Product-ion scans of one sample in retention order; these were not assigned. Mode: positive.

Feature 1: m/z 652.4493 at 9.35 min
99.0861 : 430
115.0811 : 341
117.0972 : 1000
133.0915 : 363
157.1281 : 322
175.1390 : 493
389.2533 : 459
447.2922 : 468
505.3318 : 501
563.3721 : 369
621.4181 : 307
649.4310 : 707
649.7648 : 620
650.0976 : 497

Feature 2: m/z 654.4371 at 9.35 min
99.0866 : 50
117.0970 : 119
133.0918 : 56
157.1278 : 48
175.1370 : 82
375.2374 : 50
389.2541 : 93
447.2936 : 68
505.3301 : 59
563.3721 : 50
621.4175 : 49
651.4160 : 82
651.7458 : 55
654.4357 : 1000

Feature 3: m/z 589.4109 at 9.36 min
115.0831 : 343
117.0970 : 624
175.1374 : 433
233.1775 : 330
313.2028 : 572
389.2546 : 1000
439.2815 : 328
447.2968 : 926
448.2945 : 365
505.3331 : 555
507.3121 : 323
563.3815 : 702
586.0558 : 567
586.3907 : 638

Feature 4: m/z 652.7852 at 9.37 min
115.0826 : 342
117.0973 : 1000
133.0914 : 450
157.1268 : 461
175.1365 : 770
233.1796 : 347
389.2516 : 544
447.2948 : 694
505.3317 : 612
563.3717 : 475
621.4198 : 452
639.3953 : 358
649.4308 : 620
649.7645 : 463

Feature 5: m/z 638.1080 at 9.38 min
99.0866 : 390
117.0975 : 752
133.0916 : 470
175.1384 : 575
389.2551 : 395
447.2970 : 574
505.3370 : 399
563.3767 : 498
634.7506 : 592
635.0867 : 833
635.4182 : 928
635.6648 : 1000
635.9161 : 837
636.1681 : 396

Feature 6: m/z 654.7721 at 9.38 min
117.0969 : 142
133.0926 : 72
157.1265 : 72
175.1381 : 78
177.1182 : 61
233.1812 : 59
313.2036 : 56
349.1861 : 60
389.2513 : 143
447.2950 : 153
505.3326 : 133
563.3765 : 111
621.4167 : 92
654.7719 : 1000

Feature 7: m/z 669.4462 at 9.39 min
115.0806 : 72
117.0973 : 126
133.0927 : 87
175.1383 : 85
389.2525 : 139
393.2126 : 76
411.2491 : 81
447.2967 : 147
469.2933 : 68
498.3146 : 70
505.3373 : 139
563.3784 : 112
621.4199 : 127
669.4459 : 1000

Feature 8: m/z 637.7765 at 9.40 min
117.0977 : 1000
133.0917 : 564
175.1375 : 736
363.2048 : 365
389.2547 : 958
447.2955 : 863
505.3327 : 703
563.3776 : 498
621.4185 : 500
634.7545 : 515
635.0894 : 417
635.4159 : 783
635.6642 : 711
635.9078 : 466

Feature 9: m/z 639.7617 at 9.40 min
117.0971 : 97
133.0927 : 55
175.1385 : 69
389.2527 : 91
421.2445 : 37
447.2961 : 109
454.2844 : 35
483.3080 : 37
505.3374 : 102
563.3790 : 72
595.3657 : 44
621.4233 : 61
637.4168 : 50
639.7610 : 1000

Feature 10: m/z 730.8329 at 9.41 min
89.0663 : 272
99.0873 : 439
115.0819 : 284
117.0968 : 776
133.0923 : 474
157.1269 : 456
175.1381 : 625
177.1173 : 348
233.1795 : 307
727.1408 : 619
727.4770 : 1000
727.8087 : 701
728.4941 : 803
729.0011 : 671

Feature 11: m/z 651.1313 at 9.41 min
117.0973 : 315
175.1384 : 255
233.1788 : 133
349.1847 : 142
389.2505 : 286
447.2918 : 292
505.3341 : 279
563.3783 : 167
581.3542 : 128
621.4141 : 172
639.3911 : 136
648.7559 : 968
649.0935 : 1000
649.4285 : 565

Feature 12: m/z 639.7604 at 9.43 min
117.0975 : 97
133.0919 : 40
175.1372 : 55
186.1301 : 41
233.1797 : 47
313.2026 : 53
389.2532 : 85
447.2956 : 110
483.3052 : 41
505.3350 : 86
563.3792 : 86
621.4227 : 60
637.4268 : 40
639.7598 : 1000

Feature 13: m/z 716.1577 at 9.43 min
89.0661 : 421
99.0880 : 622
115.0812 : 418
117.0973 : 1000
133.0915 : 987
157.1283 : 502
175.1379 : 924
177.1179 : 543
233.1791 : 538
505.3328 : 448
712.4616 : 491
712.7987 : 812
713.1365 : 905
713.4722 : 639

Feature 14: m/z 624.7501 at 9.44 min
99.0874 : 40
117.0975 : 93
133.0919 : 43
175.1380 : 60
331.2135 : 38
377.2190 : 44
389.2538 : 82
447.2950 : 94
490.3160 : 41
505.3344 : 68
563.3760 : 79
609.3850 : 52
621.4196 : 71
624.7512 : 1000

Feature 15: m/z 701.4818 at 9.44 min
99.0875 : 133
117.0968 : 229
133.0914 : 183
157.1269 : 145
175.1385 : 217
177.1183 : 92
233.1794 : 92
698.1265 : 249
698.4555 : 1000
698.7964 : 207
698.9559 : 560
699.1381 : 112
699.4553 : 343
699.9586 : 100

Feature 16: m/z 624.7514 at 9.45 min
117.0973 : 124
133.0907 : 52
175.1376 : 68
313.2018 : 43
319.1750 : 43
331.2080 : 48
389.2526 : 106
435.2590 : 41
447.2929 : 125
505.3361 : 92
563.3784 : 90
609.3847 : 54
621.4214 : 94
624.7497 : 1000

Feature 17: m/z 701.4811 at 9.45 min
99.0874 : 149
117.0971 : 298
133.0914 : 224
175.1372 : 214
233.1780 : 130
389.2505 : 115
447.2882 : 122
505.3347 : 126
698.1286 : 192
698.4540 : 1000
698.7943 : 171
698.9543 : 593
699.4579 : 358
699.9625 : 150

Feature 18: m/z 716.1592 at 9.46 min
99.0865 : 383
117.0965 : 705
133.0907 : 497
175.1377 : 546
233.1779 : 325
389.2515 : 421
447.2880 : 293
505.3362 : 409
563.3763 : 309
621.4182 : 354
712.4651 : 661
712.8011 : 1000
713.1378 : 752
713.4634 : 355

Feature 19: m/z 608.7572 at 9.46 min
117.0979 : 812
133.0925 : 406
175.1376 : 701
233.1800 : 361
389.2529 : 577
391.2336 : 565
439.2816 : 360
447.2927 : 1000
505.3369 : 759
507.3156 : 375
563.3769 : 617
605.3987 : 798
605.7375 : 509
606.0705 : 339

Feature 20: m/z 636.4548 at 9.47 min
99.0870 : 85
117.0975 : 177
157.1269 : 77
175.1368 : 100
389.2527 : 193
421.2447 : 84
447.2943 : 190
505.3341 : 105
563.3765 : 130
610.4187 : 100
621.4172 : 116
634.0834 : 922
634.4172 : 1000
634.7522 : 535

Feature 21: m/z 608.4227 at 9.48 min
99.0869 : 382
117.0966 : 881
157.1283 : 340
175.1385 : 549
186.1293 : 349
389.2519 : 1000
391.2340 : 406
410.2615 : 387
447.2937 : 887
449.2749 : 398
505.3351 : 642
507.3176 : 398
563.3768 : 561
605.4017 : 481

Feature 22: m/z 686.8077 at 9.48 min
87.0511 : 293
99.0867 : 336
117.0977 : 875
133.0911 : 454
157.1277 : 374
175.1374 : 508
177.1176 : 438
447.2921 : 316
681.4403 : 292
683.4531 : 1000
683.7847 : 911
684.1212 : 504
684.4573 : 359
685.2148 : 392

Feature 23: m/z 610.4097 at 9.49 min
117.0970 : 72
133.0918 : 37
175.1360 : 51
381.2388 : 41
389.2523 : 96
391.2356 : 54
439.2787 : 34
447.2939 : 112
449.2752 : 41
497.3183 : 31
505.3359 : 91
563.3799 : 69
565.3536 : 41
610.4091 : 1000

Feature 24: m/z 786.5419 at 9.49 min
117.0969 : 62
157.1098 : 29
175.1384 : 63
186.1286 : 34
233.1789 : 33
313.2015 : 26
389.2541 : 69
447.2946 : 88
505.3366 : 86
563.3768 : 74
621.4195 : 69
679.4597 : 54
737.5010 : 39
786.5413 : 1000

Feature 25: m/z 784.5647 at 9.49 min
117.0970 : 408
175.1382 : 377
233.1787 : 192
389.2527 : 324
447.2952 : 432
505.3350 : 373
563.3767 : 350
621.4185 : 319
679.4604 : 267
737.5005 : 212
780.8491 : 613
781.1832 : 1000
781.5182 : 718
781.8527 : 359

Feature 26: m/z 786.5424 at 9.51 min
117.0974 : 59
157.1261 : 26
175.1379 : 53
186.1295 : 47
233.1786 : 28
331.2130 : 31
389.2537 : 69
447.2954 : 87
505.3369 : 91
563.3777 : 79
621.4211 : 58
679.4630 : 59
737.5026 : 43
786.5421 : 1000

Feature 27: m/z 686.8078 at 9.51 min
87.0515 : 388
89.0668 : 405
117.0977 : 1000
133.0918 : 606
157.1273 : 455
175.1385 : 721
389.2532 : 482
393.2114 : 417
447.2918 : 697
505.3342 : 713
563.3764 : 586
679.4581 : 438
683.4466 : 872
683.7861 : 720

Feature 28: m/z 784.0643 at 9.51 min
117.0972 : 399
175.1380 : 440
233.1797 : 233
389.2538 : 381
447.2956 : 437
505.3371 : 500
563.3786 : 426
621.4187 : 370
679.4634 : 340
737.5041 : 250
780.8493 : 812
781.1830 : 1000
781.5187 : 766
781.8531 : 357

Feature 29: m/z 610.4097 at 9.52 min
117.0982 : 47
175.1389 : 56
313.2015 : 38
331.2114 : 34
371.2435 : 33
389.2534 : 75
410.2592 : 39
439.2819 : 43
447.2929 : 101
505.3372 : 77
507.3188 : 31
563.3807 : 46
565.3625 : 39
610.4100 : 1000

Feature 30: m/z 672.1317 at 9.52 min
115.0809 : 351
117.0976 : 894
133.0920 : 567
157.1286 : 404
175.1385 : 703
233.1814 : 371
389.2545 : 501
447.2932 : 463
505.3307 : 372
563.3734 : 365
621.4202 : 385
668.7753 : 622
669.1072 : 750
669.4423 : 1000

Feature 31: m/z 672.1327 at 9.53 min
87.0514 : 373
99.0875 : 362
115.0809 : 474
117.0971 : 1000
133.0907 : 406
175.1379 : 649
389.2527 : 527
447.2944 : 694
505.3377 : 553
563.3773 : 655
621.4165 : 456
668.7760 : 750
669.1096 : 794
669.4368 : 822

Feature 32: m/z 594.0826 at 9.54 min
117.0968 : 641
175.1388 : 729
331.2086 : 429
388.2474 : 430
389.2556 : 1000
405.2473 : 727
446.2910 : 477
447.2935 : 968
463.2918 : 440
505.3383 : 818
521.3254 : 504
563.3786 : 741
591.3870 : 461
591.8870 : 503

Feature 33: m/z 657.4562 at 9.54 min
117.0984 : 695
133.0915 : 393
157.1274 : 489
175.1374 : 479
233.1783 : 257
389.2534 : 370
419.2639 : 277
447.2960 : 400
505.3351 : 347
563.3748 : 319
654.1025 : 839
654.4343 : 1000
654.7694 : 491
655.1036 : 289

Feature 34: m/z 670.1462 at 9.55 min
99.0865 : 287
115.0826 : 289
117.0974 : 578
133.0913 : 372
175.1382 : 584
233.1788 : 337
389.2517 : 478
447.2930 : 623
505.3298 : 417
563.3796 : 458
621.4181 : 376
667.4151 : 361
668.1057 : 1000
668.4373 : 906

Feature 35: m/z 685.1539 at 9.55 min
117.0973 : 293
133.0916 : 125
175.1377 : 162
389.2525 : 207
393.2124 : 154
447.2946 : 227
505.3344 : 252
563.3776 : 191
621.4171 : 141
659.1155 : 141
682.0801 : 122
682.7811 : 947
683.1148 : 1000
683.4460 : 719

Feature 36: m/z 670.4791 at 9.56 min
117.0973 : 479
133.0911 : 255
175.1378 : 375
313.2015 : 198
349.1844 : 231
389.2500 : 419
447.2935 : 583
505.3346 : 542
563.3734 : 352
621.4163 : 396
667.4140 : 254
668.1057 : 976
668.4409 : 1000
668.7756 : 840

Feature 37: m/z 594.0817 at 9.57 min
117.0960 : 506
175.1403 : 312
313.2000 : 353
389.2558 : 708
405.2492 : 472
417.2657 : 369
447.2950 : 1000
463.2889 : 375
505.3342 : 546
521.3287 : 378
563.3771 : 404
579.3697 : 556
591.3932 : 354
591.6381 : 420

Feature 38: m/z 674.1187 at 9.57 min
117.0972 : 132
133.0917 : 70
175.1382 : 86
313.2021 : 61
349.1859 : 68
389.2513 : 129
418.2579 : 77
447.2935 : 183
476.3000 : 67
505.3333 : 166
563.3750 : 128
621.4183 : 111
639.3925 : 68
674.1187 : 1000

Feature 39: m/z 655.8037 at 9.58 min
99.0876 : 350
117.0976 : 847
133.0916 : 407
175.1391 : 591
313.2022 : 339
389.2556 : 583
433.2797 : 328
447.2968 : 744
505.3365 : 653
563.3770 : 396
621.4230 : 422
653.4235 : 1000
653.7626 : 843
654.0999 : 817

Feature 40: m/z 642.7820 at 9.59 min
99.0880 : 366
115.0810 : 358
117.0974 : 814
157.1279 : 385
175.1384 : 402
389.2561 : 456
447.2951 : 635
505.3351 : 428
563.3783 : 417
621.4202 : 347
639.4203 : 1000
639.7584 : 898
640.0875 : 342
640.4176 : 569

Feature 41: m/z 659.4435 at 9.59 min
99.0874 : 58
117.0975 : 120
133.0921 : 68
175.1385 : 83
233.1796 : 59
313.2008 : 52
389.2533 : 111
447.2942 : 116
483.3048 : 67
505.3370 : 105
563.3759 : 81
621.4197 : 86
653.4106 : 70
659.4430 : 1000

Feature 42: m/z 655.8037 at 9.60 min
117.0974 : 542
133.0915 : 279
175.1381 : 401
313.2014 : 233
363.2013 : 263
389.2531 : 455
447.2939 : 595
454.2866 : 205
505.3377 : 442
563.3793 : 436
621.4207 : 344
653.4255 : 1000
653.7634 : 893
654.0984 : 570

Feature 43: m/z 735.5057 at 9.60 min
89.0669 : 342
99.0871 : 438
115.0822 : 309
117.0972 : 1000
133.0921 : 433
157.1283 : 405
175.1383 : 947
177.1152 : 406
233.1794 : 432
683.4213 : 289
731.8226 : 556
732.1449 : 999
732.4843 : 950
732.8196 : 601

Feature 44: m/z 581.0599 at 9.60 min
117.0974 : 29
313.2027 : 25
361.2231 : 31
371.2425 : 31
389.2535 : 58
419.2639 : 42
424.2765 : 33
447.2993 : 63
453.2951 : 27
482.3196 : 33
505.3378 : 41
535.3394 : 33
563.3782 : 35
581.0587 : 1000

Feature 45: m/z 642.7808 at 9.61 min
117.0971 : 974
157.1271 : 391
175.1388 : 679
389.2537 : 777
432.2750 : 372
447.2953 : 1000
461.2947 : 384
505.3367 : 825
563.3795 : 706
609.3858 : 386
621.4192 : 522
639.4197 : 675
639.7603 : 481
640.4224 : 456

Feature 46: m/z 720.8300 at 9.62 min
87.0519 : 329
99.0865 : 366
115.0815 : 303
117.0976 : 956
133.0918 : 658
157.1287 : 475
175.1391 : 625
177.1191 : 385
419.2625 : 304
505.3344 : 289
717.4730 : 789
717.8109 : 1000
718.1449 : 589
718.4850 : 305

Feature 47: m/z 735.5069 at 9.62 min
87.0510 : 305
115.0805 : 333
117.0972 : 688
133.0915 : 416
157.1260 : 307
175.1375 : 471
177.1176 : 278
233.1804 : 336
447.2933 : 283
505.3345 : 305
731.8147 : 705
732.1506 : 1000
732.4829 : 717
732.8131 : 310

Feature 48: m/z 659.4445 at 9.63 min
117.0966 : 124
175.1390 : 97
331.2128 : 55
367.2270 : 69
389.2529 : 122
425.2681 : 75
447.2943 : 165
483.3045 : 64
505.3345 : 142
512.3299 : 57
563.3765 : 100
621.4199 : 88
653.4085 : 84
659.4423 : 1000

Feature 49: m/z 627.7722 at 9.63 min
117.0971 : 938
157.1271 : 516
175.1382 : 756
313.2037 : 488
389.2534 : 820
447.2957 : 918
449.2764 : 562
505.3382 : 844
563.3796 : 744
565.3585 : 493
621.4178 : 703
624.7493 : 1000
625.0876 : 861
625.4191 : 583

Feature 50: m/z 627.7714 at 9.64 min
117.0974 : 1000
175.1374 : 588
177.1178 : 412
233.1786 : 394
389.2537 : 711
391.2313 : 372
447.2921 : 804
505.3351 : 727
563.3754 : 635
621.4189 : 507
623.4025 : 449
624.4077 : 371
624.7486 : 464
625.0828 : 446

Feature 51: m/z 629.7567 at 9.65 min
117.0978 : 59
175.1380 : 52
389.2527 : 77
409.2694 : 40
410.2635 : 38
439.2798 : 40
447.2931 : 77
505.3361 : 60
563.3788 : 61
621.4171 : 57
623.4026 : 41
627.9113 : 48
628.1589 : 74
629.7567 : 1000

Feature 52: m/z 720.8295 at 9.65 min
99.0873 : 374
117.0967 : 1000
133.0916 : 453
157.1281 : 443
175.1387 : 643
177.1165 : 310
233.1793 : 300
447.2898 : 364
505.3324 : 338
563.3706 : 332
717.1376 : 576
717.4718 : 742
717.8066 : 616
718.1476 : 374

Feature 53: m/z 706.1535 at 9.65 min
99.0871 : 681
115.0812 : 477
117.0969 : 859
133.0917 : 664
157.1282 : 414
175.1378 : 833
177.1170 : 336
233.1794 : 368
505.3310 : 339
695.4567 : 353
702.7993 : 866
703.1347 : 1000
703.4697 : 733
703.8006 : 411

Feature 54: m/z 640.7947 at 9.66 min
117.0970 : 198
175.1377 : 201
377.2151 : 128
389.2522 : 272
403.2510 : 138
432.2699 : 147
447.2935 : 304
505.3369 : 250
563.3806 : 238
621.4200 : 150
638.7542 : 905
638.9164 : 136
639.0878 : 1000
639.1662 : 172

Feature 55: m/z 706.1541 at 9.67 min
87.0512 : 348
89.0666 : 362
99.0873 : 324
117.0973 : 1000
133.0916 : 506
157.1285 : 340
175.1381 : 553
177.1184 : 364
447.2901 : 455
505.3342 : 397
621.4173 : 318
702.7993 : 899
703.1376 : 862
703.4713 : 333

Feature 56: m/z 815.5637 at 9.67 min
117.0974 : 59
157.1098 : 31
175.1376 : 54
186.1295 : 44
233.1794 : 33
389.2533 : 66
447.2957 : 84
505.3369 : 81
563.3784 : 76
621.4197 : 74
679.4620 : 61
737.5018 : 49
795.5440 : 37
815.5628 : 1000

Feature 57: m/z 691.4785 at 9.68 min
99.0874 : 313
115.0808 : 239
117.0973 : 570
133.0912 : 328
157.1267 : 285
175.1373 : 388
447.2897 : 234
477.3077 : 230
651.4360 : 248
688.1259 : 784
688.4600 : 1000
688.7947 : 450
689.1254 : 297
689.4473 : 237

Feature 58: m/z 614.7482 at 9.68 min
117.0966 : 49
157.1271 : 37
175.1383 : 51
331.2109 : 34
389.2530 : 72
405.2503 : 47
446.2897 : 34
447.2948 : 101
463.2943 : 33
505.3349 : 72
521.3335 : 36
563.3777 : 54
579.3751 : 33
614.7473 : 1000

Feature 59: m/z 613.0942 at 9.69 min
117.0967 : 774
175.1383 : 557
313.2010 : 347
331.2136 : 366
389.2543 : 919
405.2462 : 425
446.2876 : 359
447.2962 : 1000
463.2894 : 498
505.3371 : 830
521.3331 : 419
563.3775 : 711
579.3720 : 420
610.4119 : 365

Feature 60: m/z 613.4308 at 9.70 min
117.0974 : 810
175.1382 : 415
313.2019 : 367
389.2531 : 827
405.2505 : 340
417.2679 : 334
446.2908 : 393
447.2955 : 1000
463.2882 : 383
475.3090 : 346
505.3372 : 797
521.3342 : 377
563.3777 : 724
579.3731 : 398

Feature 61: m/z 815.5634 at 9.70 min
117.0974 : 51
157.1092 : 33
175.1384 : 55
186.1299 : 44
233.1792 : 30
389.2543 : 61
447.2958 : 85
505.3373 : 83
563.3794 : 77
621.4218 : 76
679.4639 : 67
737.5029 : 53
795.5482 : 36
815.5641 : 1000

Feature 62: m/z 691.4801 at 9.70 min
99.0880 : 419
115.0824 : 421
117.0972 : 1000
133.0918 : 507
175.1382 : 699
233.1790 : 400
389.2525 : 597
447.2906 : 502
505.3286 : 475
563.3741 : 599
679.4614 : 479
688.1274 : 832
688.4597 : 955
688.7924 : 514

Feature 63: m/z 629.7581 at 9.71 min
117.0971 : 64
175.1380 : 52
313.2033 : 47
389.2532 : 76
391.2316 : 48
447.2965 : 91
449.2764 : 41
505.3365 : 65
507.3185 : 44
563.3779 : 62
565.3558 : 40
621.4179 : 52
623.3979 : 60
629.7583 : 1000

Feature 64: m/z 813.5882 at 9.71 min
117.0977 : 891
157.1095 : 349
157.1282 : 300
175.1381 : 792
186.1295 : 397
233.1794 : 410
389.2540 : 743
447.2961 : 1000
505.3375 : 927
563.3791 : 910
621.4205 : 753
679.4605 : 689
737.5050 : 556
795.5487 : 475

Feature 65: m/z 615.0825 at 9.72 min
117.0972 : 56
175.1389 : 41
331.2127 : 35
389.2533 : 95
405.2503 : 35
446.2882 : 45
447.2939 : 80
463.2894 : 36
475.3107 : 38
505.3353 : 72
521.3311 : 35
563.3773 : 64
579.3758 : 46
615.0825 : 1000

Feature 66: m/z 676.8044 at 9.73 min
99.0877 : 317
117.0976 : 1000
133.0921 : 330
157.1280 : 403
175.1389 : 617
177.1192 : 294
389.2519 : 310
447.2963 : 361
505.3365 : 467
621.4186 : 329
673.4523 : 797
673.7833 : 867
674.1132 : 442
674.4571 : 408

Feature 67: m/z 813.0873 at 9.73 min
117.0971 : 962
157.1097 : 433
157.1272 : 424
175.1385 : 938
186.1290 : 457
233.1800 : 515
389.2543 : 803
447.2954 : 984
505.3372 : 1000
563.3794 : 946
621.4191 : 951
679.4634 : 746
737.5024 : 732
795.5452 : 473

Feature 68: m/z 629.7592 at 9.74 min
117.0972 : 98
175.1384 : 49
331.2150 : 43
389.2542 : 73
439.2827 : 46
447.2964 : 118
449.2742 : 45
505.3333 : 88
507.3183 : 40
563.3790 : 73
621.4212 : 61
623.4049 : 43
627.9153 : 39
629.7581 : 1000

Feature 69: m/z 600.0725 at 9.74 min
117.0972 : 43
175.1376 : 34
361.2229 : 30
389.2536 : 63
419.2636 : 42
424.2768 : 29
447.2955 : 82
453.2962 : 26
477.3075 : 29
505.3377 : 62
535.3494 : 27
563.3762 : 49
593.3915 : 44
600.0729 : 1000

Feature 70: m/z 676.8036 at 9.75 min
117.0978 : 1000
133.0918 : 502
157.1285 : 534
175.1382 : 637
233.1794 : 435
389.2536 : 595
447.2952 : 726
505.3374 : 607
563.3773 : 592
621.4176 : 592
653.4103 : 467
673.4503 : 788
673.7842 : 689
674.4573 : 392

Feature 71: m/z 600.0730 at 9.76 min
117.0974 : 54
175.1373 : 31
313.2033 : 32
331.2145 : 37
389.2545 : 69
419.2651 : 41
424.2756 : 38
447.2964 : 76
477.3058 : 35
505.3364 : 52
535.3466 : 32
563.3815 : 51
593.3914 : 39
600.0724 : 1000

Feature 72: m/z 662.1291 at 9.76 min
115.0823 : 331
117.0969 : 700
133.0918 : 410
157.1279 : 402
175.1387 : 621
233.1798 : 284
389.2541 : 399
447.2950 : 502
505.3356 : 327
563.3767 : 317
607.3989 : 275
658.7744 : 514
659.1093 : 1000
659.4403 : 363

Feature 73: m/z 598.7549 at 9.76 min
117.0975 : 587
175.1377 : 449
361.2213 : 376
389.2533 : 829
419.2649 : 423
424.2737 : 351
447.2943 : 1000
453.2960 : 478
477.3065 : 572
505.3353 : 780
535.3486 : 359
563.3791 : 505
593.3870 : 558
595.3954 : 332

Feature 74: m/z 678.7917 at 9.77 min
117.0972 : 108
133.0916 : 56
175.1384 : 70
389.2537 : 98
425.2644 : 54
447.2962 : 135
454.2844 : 52
505.3370 : 97
563.3775 : 102
621.4178 : 84
653.4102 : 61
675.4504 : 84
675.9496 : 90
678.7910 : 1000

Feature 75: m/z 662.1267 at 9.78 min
117.0967 : 1000
133.0920 : 410
157.1274 : 377
175.1372 : 644
233.1793 : 388
389.2535 : 747
432.2744 : 385
447.2946 : 750
505.3374 : 603
563.3768 : 448
621.4208 : 557
658.7739 : 456
659.1068 : 628
659.4414 : 399

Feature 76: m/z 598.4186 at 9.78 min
117.0964 : 545
157.1274 : 369
175.1372 : 650
361.2242 : 370
389.2510 : 701
419.2629 : 528
424.2738 : 342
447.2961 : 1000
477.3059 : 431
482.3183 : 331
505.3341 : 554
535.3477 : 507
563.3784 : 604
593.3890 : 476

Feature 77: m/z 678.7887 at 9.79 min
117.0965 : 88
175.1376 : 79
389.2520 : 123
409.2689 : 56
447.2934 : 146
454.2866 : 56
483.3049 : 58
505.3347 : 118
563.3748 : 88
621.4169 : 104
653.4100 : 64
675.4470 : 75
675.9509 : 85
678.7887 : 1000

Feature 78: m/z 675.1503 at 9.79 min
117.0966 : 345
175.1373 : 265
233.1794 : 201
313.2021 : 213
389.2531 : 362
447.2950 : 450
483.3056 : 197
505.3369 : 305
563.3781 : 331
621.4182 : 280
653.4094 : 231
672.7752 : 928
673.1102 : 1000
673.4467 : 694

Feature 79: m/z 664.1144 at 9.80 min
117.0971 : 111
133.0904 : 53
175.1382 : 66
389.2532 : 94
409.2704 : 57
432.2715 : 67
447.2946 : 126
461.2929 : 80
490.3156 : 67
505.3363 : 93
563.3791 : 91
609.3825 : 55
621.4167 : 78
664.1134 : 1000

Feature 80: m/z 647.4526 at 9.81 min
115.0809 : 457
117.0970 : 1000
157.1270 : 483
175.1370 : 695
233.1787 : 460
389.2515 : 691
447.2923 : 930
505.3350 : 609
563.3790 : 619
621.4162 : 472
623.3979 : 434
644.0975 : 654
644.4318 : 918
644.7667 : 495

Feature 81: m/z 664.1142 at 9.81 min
117.0972 : 74
175.1374 : 54
313.2002 : 52
389.2531 : 107
403.2524 : 62
409.2702 : 54
432.2722 : 65
447.2932 : 150
461.2916 : 73
490.3141 : 64
505.3354 : 126
563.3784 : 99
621.4177 : 98
664.1125 : 1000

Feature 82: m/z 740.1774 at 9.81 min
99.0870 : 428
115.0820 : 347
117.0962 : 740
133.0920 : 521
157.1266 : 532
175.1378 : 541
177.1178 : 333
233.1786 : 359
505.3313 : 327
563.3732 : 259
736.4854 : 604
736.8194 : 1000
737.1552 : 806
737.4951 : 749

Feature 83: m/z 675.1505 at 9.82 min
117.0970 : 226
157.1261 : 110
175.1373 : 152
389.2523 : 195
447.2947 : 239
505.3344 : 228
563.3772 : 162
621.4157 : 212
649.1050 : 203
649.4378 : 172
653.4099 : 129
672.7769 : 932
673.1104 : 1000
673.4448 : 754

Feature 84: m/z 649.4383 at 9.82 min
117.0966 : 78
175.1376 : 74
389.2524 : 109
391.2324 : 59
409.2676 : 47
410.2587 : 51
439.2801 : 54
447.2938 : 107
468.3030 : 49
497.3245 : 50
505.3351 : 84
563.3774 : 76
621.4195 : 67
649.4377 : 1000

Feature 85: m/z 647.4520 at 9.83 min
99.0872 : 448
117.0971 : 848
175.1380 : 733
233.1797 : 423
389.2544 : 765
391.2331 : 411
447.2936 : 1000
449.2737 : 461
505.3347 : 878
563.3780 : 661
565.3578 : 514
621.4203 : 641
623.4004 : 562
644.4286 : 417

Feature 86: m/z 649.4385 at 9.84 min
117.0971 : 83
175.1383 : 68
380.2473 : 51
389.2527 : 107
409.2714 : 48
410.2593 : 51
439.2846 : 62
447.2938 : 120
468.3006 : 53
505.3355 : 91
563.3778 : 71
621.4211 : 74
623.3962 : 57
649.4380 : 1000

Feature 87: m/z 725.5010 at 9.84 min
87.0513 : 360
99.0865 : 418
117.0972 : 976
133.0918 : 557
157.1269 : 432
175.1387 : 861
447.2924 : 412
505.3361 : 419
721.8064 : 549
722.1464 : 908
722.4797 : 1000
722.8165 : 606
723.1487 : 374
723.4843 : 375

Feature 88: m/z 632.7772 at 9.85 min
117.0972 : 682
175.1393 : 599
389.2538 : 729
405.2495 : 468
447.2952 : 1000
463.2903 : 447
505.3362 : 749
521.3306 : 375
563.3777 : 593
579.3718 : 404
621.4200 : 566
629.4211 : 697
629.7573 : 917
630.0923 : 485

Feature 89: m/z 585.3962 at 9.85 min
117.0968 : 27
313.2018 : 22
331.2155 : 21
375.2389 : 40
389.2534 : 56
431.2836 : 26
433.2817 : 45
447.2936 : 65
460.3015 : 24
491.3187 : 26
505.3358 : 41
549.3644 : 30
563.3801 : 33
585.3961 : 1000

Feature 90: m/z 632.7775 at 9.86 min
99.0877 : 391
117.0974 : 857
175.1382 : 554
389.2541 : 862
405.2486 : 513
447.2946 : 1000
463.2913 : 408
475.3103 : 376
505.3358 : 697
563.3768 : 646
579.3730 : 380
621.4200 : 702
629.4225 : 389
629.7586 : 501

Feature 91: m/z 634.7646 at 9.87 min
117.0971 : 83
175.1381 : 63
388.2437 : 51
389.2534 : 117
405.2473 : 70
417.2675 : 55
446.2903 : 60
447.2946 : 119
505.3372 : 114
563.3792 : 92
621.4199 : 79
631.6643 : 56
631.9135 : 49
634.7637 : 1000

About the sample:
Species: Mus musculus
MS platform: impact
Study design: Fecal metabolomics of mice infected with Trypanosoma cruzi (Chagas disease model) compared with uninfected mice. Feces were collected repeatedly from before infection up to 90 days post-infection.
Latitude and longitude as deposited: 32.84 N, 117.26 W
Health: Chagas disease (infected)
Infection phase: post
Method: LC-MS C18 positive ESI, maXis Impact
Time: day 90 post-infection
Extract: 50% methanol
Treatment: Trypanosoma cruzi infection (CL+Luc)
Material: feces
MassIVE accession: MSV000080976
